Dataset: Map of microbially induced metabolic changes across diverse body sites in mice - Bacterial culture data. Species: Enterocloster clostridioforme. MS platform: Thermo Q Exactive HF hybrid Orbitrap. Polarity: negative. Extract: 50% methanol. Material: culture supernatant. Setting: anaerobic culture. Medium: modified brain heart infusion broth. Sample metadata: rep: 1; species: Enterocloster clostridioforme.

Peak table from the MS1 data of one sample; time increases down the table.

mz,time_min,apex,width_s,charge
93.009,1.30,9.5e3,5,-
244.920,1.30,9.2e3,8,-
210.933,1.30,9.0e3,5,-
328.808,1.32,4.6e4,35,1
310.840,1.32,2.2e4,34,-
207.050,1.32,2.1e4,16,-
212.038,1.32,1.5e4,7,1
143.017,1.32,1.1e4,9,-
244.847,1.33,5.3e4,68,-
325.164,1.33,1.3e4,10,1
111.045,1.33,1.2e4,8,-
108.045,1.33,1.2e4,6,-
141.019,1.33,9.9e3,28,-
142.032,1.34,5.2e4,6,1
186.022,1.34,5.1e4,6,1
109.029,1.34,9.2e3,16,-
173.925,1.35,4.9e4,36,-
212.092,1.35,1.2e4,11,-
84.009,1.40,3.4e4,11,-
125.060,1.40,9.8e3,8,-
218.085,1.42,1.5e4,10,1
127.039,1.42,1.2e4,9,-
93.009,1.42,1.0e4,8,-
129.055,1.42,9.2e3,17,-
148.069,1.44,1.3e4,11,-
100.926,1.45,2.0e4,6,-
158.045,1.47,4.9e4,7,1
146.927,1.47,2.1e4,26,-
114.056,1.47,2.0e4,8,-
212.936,1.47,1.6e4,31,-
245.848,1.47,1.3e4,67,-
184.006,1.47,1.1e4,5,-
297.732,1.48,1.7e4,33,1
387.164,1.48,9.0e3,16,-
154.050,1.49,3.5e4,11,1
234.112,1.49,3.4e4,10,-
259.107,1.49,2.9e4,20,-
218.048,1.49,2.7e4,8,-
305.113,1.49,1.1e4,19,1
83.025,1.51,5.1e4,36,-
